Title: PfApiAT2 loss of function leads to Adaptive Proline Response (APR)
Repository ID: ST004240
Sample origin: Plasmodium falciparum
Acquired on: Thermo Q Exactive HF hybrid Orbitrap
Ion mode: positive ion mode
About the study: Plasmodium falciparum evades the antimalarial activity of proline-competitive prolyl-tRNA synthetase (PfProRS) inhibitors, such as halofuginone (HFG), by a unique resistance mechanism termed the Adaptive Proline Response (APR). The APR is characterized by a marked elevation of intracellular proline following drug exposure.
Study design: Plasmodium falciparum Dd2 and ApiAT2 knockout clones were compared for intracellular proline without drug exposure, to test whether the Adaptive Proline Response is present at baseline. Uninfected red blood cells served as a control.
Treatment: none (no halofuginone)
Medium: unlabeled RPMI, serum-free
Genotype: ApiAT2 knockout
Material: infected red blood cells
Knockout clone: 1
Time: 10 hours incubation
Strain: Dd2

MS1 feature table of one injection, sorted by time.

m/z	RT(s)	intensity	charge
685.173	215	9.4e5	-
74.096	216	1.3e6	-
124.087	217	1.8e6	-
138.055	219	3.6e5	1
74.096	219	1.4e6	-
214.085	219	4.5e5	-
214.081	219	2.9e5	-
124.087	220	2.5e6	-
250.987	220	1.6e6	-
163.133	220	1.4e6	-
74.096	220	1.4e6	-
186.218	220	9.5e5	1
108.081	220	1.9e6	-
265.003	220	6.0e5	-
186.215	220	4.4e5	-
339.288	221	3.7e5	-
186.213	221	4.7e5	-
186.213	222	5.0e5	-
124.039	222	1.6e6	-
114.092	222	1.3e6	-
81.053	222	7.4e5	-
186.213	223	4.9e5	-
214.085	224	4.9e5	-
124.087	225	3.8e6	-
74.096	225	1.3e6	-
123.056	225	1.6e6	-
186.213	225	5.3e5	-
731.179	226	1.7e6	-
163.133	226	1.5e6	-
118.065	226	7.8e5	-
733.177	226	6.0e5	-
74.096	226	1.6e6	-
680.181	226	3.2e5	-
678.175	228	3.2e6	1
123.056	228	2.4e6	-
732.182	228	6.9e5	-
714.152	228	4.4e5	-
187.218	228	2.7e5	-
123.056	229	2.7e6	-
108.081	229	2.3e6	-
186.214	229	6.3e5	-
214.079	229	3.0e5	-
100.076	229	3.8e5	-
187.218	229	2.8e5	-
214.085	229	5.0e5	-
186.218	230	1.6e6	1
186.215	231	6.4e5	1
187.218	231	2.8e5	-
125.090	232	3.2e5	-
108.081	233	2.2e6	-
170.081	233	7.6e5	-
163.133	233	1.6e6	-
89.060	233	3.0e5	-
118.065	234	7.6e5	-
339.344	234	2.8e5	-
74.096	235	1.5e6	-
80.049	235	1.2e6	-
89.060	235	3.5e5	-
151.096	236	1.9e6	1
347.123	236	2.9e5	-
187.218	236	3.4e5	-
123.081	236	3.2e5	-
118.065	236	7.9e5	-
334.331	236	3.7e5	-
108.081	237	2.6e6	-
186.215	237	6.8e5	-
173.078	237	3.3e5	-
74.096	238	1.6e6	-
89.060	238	3.5e5	-
187.218	238	3.2e5	-
195.070	238	3.4e5	-
108.081	239	2.4e6	-
74.096	240	1.5e6	-
700.172	240	5.9e5	1
699.164	240	4.5e5	-
717.200	241	2.0e6	1
186.213	241	7.6e5	-
118.065	241	7.5e5	-
669.179	241	2.5e6	1
338.341	241	2.2e6	1
652.152	241	1.1e6	1
651.144	241	1.1e6	-
339.288	241	5.3e5	1
614.180	241	4.6e5	-
104.107	241	4.5e5	-
697.209	241	4.3e5	1
612.555	241	3.8e5	1
638.570	241	3.2e5	1
760.582	241	2.8e5	1
313.273	241	2.7e5	-
662.201	242	3.7e5	-
108.081	242	2.9e6	-
186.213	242	9.3e5	-
334.326	242	4.1e5	-
618.155	243	1.7e6	1
187.218	243	4.4e5	1
671.156	243	3.9e5	-
125.090	243	3.1e5	-
214.081	244	2.9e5	-
664.161	245	4.0e5	-
187.218	245	3.4e5	-
654.130	245	9.2e5	1
187.218	246	4.0e5	-
139.050	246	3.9e5	-
186.233	246	3.0e5	-
118.065	247	9.0e5	-
108.081	248	2.8e6	-
187.218	248	4.1e5	-
74.096	248	1.7e6	-
108.081	248	3.0e6	-
334.326	248	4.3e5	1
121.040	250	3.4e5	-
118.065	250	8.6e5	-
108.081	250	3.0e6	-
74.096	250	1.5e6	-
187.218	250	4.6e5	-
74.096	252	1.9e6	-
214.180	252	8.6e5	1
187.218	252	4.2e5	1
192.051	252	3.3e5	-
334.326	252	3.7e5	-
123.081	253	2.9e5	-
187.218	253	4.6e5	1
651.184	254	1.3e6	-
685.148	254	2.9e5	-
186.213	254	1.0e6	-
214.079	254	3.0e5	-
652.186	255	3.2e5	-
650.181	255	3.4e6	-
703.184	255	1.0e6	1
686.158	255	3.6e5	-
124.087	257	3.7e6	-
651.144	257	7.5e5	-
618.181	257	5.2e5	1
187.218	257	5.1e5	-
186.214	257	1.1e6	-
653.142	257	2.9e5	-
133.086	258	2.8e5	-
617.178	259	2.4e6	-
298.096	259	1.7e6	-
104.107	259	3.0e5	-
108.081	259	3.3e6	-
74.096	259	1.9e6	-
669.179	259	1.9e6	1
652.151	259	7.6e5	1
697.209	259	3.2e5	1
671.176	260	5.3e5	-
614.180	260	4.0e5	-
217.104	260	5.5e5	-
187.218	261	5.4e5	-
314.091	261	2.1e6	1
89.060	261	3.4e5	-
108.081	261	3.4e6	-
214.079	261	3.1e5	-
214.099	262	2.7e5	-
124.087	262	3.5e6	-
108.081	263	3.7e6	-
186.214	263	1.5e6	-
187.218	263	7.5e5	-
196.126	263	4.0e5	-
339.118	265	7.3e5	1
206.081	265	3.1e5	-
83.576	265	4.1e5	-
353.047	265	4.1e5	1
187.218	265	6.3e5	-
334.326	265	6.0e5	-
334.337	265	3.7e5	-
86.095	265	3.4e5	-
74.096	265	2.0e6	-
212.078	268	2.8e5	-
74.096	269	2.0e6	-
187.218	269	9.0e5	-
86.095	269	3.4e5	-
186.213	269	1.5e6	-
214.079	269	3.2e5	-
124.087	270	3.4e6	-
214.081	270	3.0e5	-
186.214	270	2.1e6	-
334.293	270	1.8e6	-
118.065	270	1.4e6	-
187.218	270	1.1e6	-
340.046	270	8.2e5	-
83.576	270	7.6e5	-
444.056	270	4.7e5	-
550.628	270	4.7e5	-
448.050	270	4.4e5	-
153.040	270	4.1e5	-
284.314	270	3.5e5	-
177.043	270	3.2e5	-
179.041	270	3.1e5	-
715.063	270	3.1e5	-
711.068	270	2.7e5	-
334.283	271	5.6e5	-
215.088	271	3.1e5	-
108.081	271	3.6e6	-
74.096	272	2.1e6	-
86.095	273	4.0e5	-
74.096	274	2.2e6	-
83.576	274	6.7e5	-
80.948	274	5.4e5	-
130.050	275	1.4e6	-
102.128	275	6.1e5	-
220.081	276	7.3e5	-
139.050	276	6.8e5	-
172.060	276	4.1e5	-
216.096	276	2.9e5	-
74.096	277	2.1e6	-
86.096	277	3.9e5	-
625.517	277	6.5e5	1
338.341	277	1.4e6	-
187.218	277	1.2e6	-
190.071	277	9.1e5	-
670.182	277	4.9e5	-
671.177	277	4.5e5	-
186.205	277	4.3e5	-
597.487	277	3.9e5	1
760.582	277	3.8e5	1
104.107	277	3.7e5	-
186.213	278	2.8e6	-
298.346	278	2.8e5	-
599.503	278	1.3e6	1
339.344	278	3.4e5	-
603.534	279	1.4e6	-
159.030	279	6.3e5	-
313.273	279	5.1e5	-
614.179	279	3.6e5	-
186.213	279	2.6e6	-
601.518	279	2.1e6	1
332.330	279	4.9e5	-
86.095	279	5.3e5	-
577.517	280	2.9e5	-
362.341	280	7.0e5	1
604.537	280	5.0e5	-
270.315	280	4.7e5	-
575.502	280	4.5e5	-
350.305	280	7.8e5	-
335.334	280	6.2e5	-
187.218	281	1.3e6	-
83.576	281	9.6e5	-
242.284	281	6.0e5	-
170.154	281	3.4e5	-
182.081	281	3.1e5	-
216.085	281	2.3e6	-
212.074	282	3.8e5	-
74.096	282	2.3e6	-
304.299	282	4.9e5	-
409.409	283	7.3e5	-
130.050	283	5.4e5	-
368.424	283	4.6e5	-
104.107	283	2.7e5	-
339.288	283	5.4e5	-
160.023	283	4.8e5	-
184.206	283	3.0e5	-
186.193	283	2.9e5	-
407.412	284	2.0e6	-
186.238	284	5.3e5	-
200.237	284	4.7e5	-
336.052	284	4.6e5	-
286.273	284	3.6e5	-
652.151	284	3.3e5	-
339.344	284	2.9e5	-
203.220	284	1.7e6	-
330.300	284	9.9e5	-
142.159	284	3.4e5	-
408.415	285	6.3e5	-
272.294	285	3.2e5	-
317.324	285	6.3e5	-
217.088	285	3.5e5	-
715.061	285	2.7e5	-
187.218	285	1.8e6	-
348.289	285	1.7e6	1
244.263	285	9.9e5	1
338.049	285	9.5e5	-
86.096	285	8.3e5	-
340.047	285	7.7e5	-
377.145	285	6.4e5	-
185.934	285	5.6e5	-
186.512	285	5.5e5	-
230.247	285	4.5e5	-
446.053	285	4.3e5	-
448.050	285	3.7e5	-
342.043	285	3.0e5	-
713.064	285	2.8e5	-
128.143	286	5.0e5	-
262.180	286	2.7e5	-
284.343	286	7.2e5	-
71.081	286	3.5e5	-
338.341	286	1.8e6	1
316.320	287	3.1e6	-
116.034	287	2.7e6	-
286.337	287	2.4e6	-
74.024	287	7.6e5	-
312.362	287	3.2e5	-
164.056	287	2.3e6	-
218.211	288	4.8e5	-
177.044	288	2.7e5	-
137.045	288	1.8e6	-
146.980	288	6.5e5	-
144.174	288	2.9e5	-
131.045	289	1.5e6	1
228.268	289	1.1e6	1
239.149	289	7.9e5	-
214.100	289	3.2e5	-
74.024	289	1.4e6	-
135.048	290	1.7e6	-
200.201	290	8.5e5	-
381.253	290	3.3e5	1
214.079	290	3.0e5	-
102.128	290	2.0e6	-
199.032	290	1.7e6	1
144.982	290	1.3e6	1
298.310	290	1.3e6	-
367.237	290	3.7e5	1
123.081	290	3.2e5	-
138.049	291	1.5e6	-
144.982	291	1.3e6	1
214.100	291	2.8e5	-
151.058	292	6.2e5	-
138.042	292	1.3e6	-
74.024	292	9.0e5	-
198.097	292	3.6e5	-
102.128	293	2.3e6	-
261.130	293	2.7e5	-
203.052	293	2.7e5	-
119.035	294	9.2e5	-
144.138	294	3.1e5	-
83.060	294	6.2e5	-
230.140	294	1.9e6	-
159.027	294	1.6e6	-
165.113	294	8.9e5	1
300.325	294	2.9e5	-
146.154	294	8.2e5	-
214.100	295	2.7e5	-
124.087	295	1.6e6	-
119.035	295	1.2e6	-
104.107	295	5.5e5	-
102.128	295	2.6e6	-
175.071	295	1.1e6	-
122.097	295	1.1e6	-
110.035	295	8.4e5	-
196.094	295	5.2e5	-
147.076	295	3.8e5	-
189.087	295	3.7e5	-
231.143	295	2.9e5	-
338.341	296	1.4e6	-
288.289	296	7.1e5	-
80.948	296	4.4e5	-
273.084	296	3.4e5	-
108.081	296	3.7e6	-
337.273	296	7.3e5	-
282.279	296	3.4e5	-
742.536	296	2.9e5	1
339.288	297	2.3e6	1
98.984	297	3.2e5	-
797.530	297	1.5e6	1
799.545	297	7.0e5	-
655.506	297	5.3e5	1
173.021	297	4.7e5	-
308.294	297	2.9e5	-
361.273	297	2.9e5	-
629.490	297	6.1e5	1
653.491	297	3.0e5	1
650.521	297	2.8e5	-
573.487	297	3.7e6	1
790.557	297	3.2e6	1
775.546	297	2.9e6	1
653.549	297	2.2e6	1
591.534	297	2.1e6	1
549.488	297	1.7e6	1
788.542	297	1.5e6	1
771.514	297	1.5e6	1
435.359	297	9.4e5	1
795.515	297	7.8e5	1
769.499	297	6.8e5	1
762.526	297	5.0e5	1
463.391	297	4.7e5	1
745.500	297	4.4e5	1
475.281	297	4.0e5	-
571.471	297	2.7e5	-
597.487	298	2.9e6	1
651.533	298	2.5e6	1
623.502	298	2.4e6	1
749.530	298	2.2e6	1
589.518	298	1.8e6	1
764.542	298	1.8e6	1
773.530	298	1.6e6	1
563.503	298	1.3e6	1
747.516	298	1.2e6	1
629.548	298	1.1e6	1
313.273	298	6.0e5	-
786.526	298	5.8e5	1
621.487	298	4.6e5	1
493.292	298	3.8e5	1
613.517	298	3.3e5	1
793.498	298	2.9e5	-
766.557	298	3.7e6	1
649.518	298	5.8e5	-
587.503	298	4.9e5	1
493.388	299	3.1e5	-
130.159	300	2.0e6	-
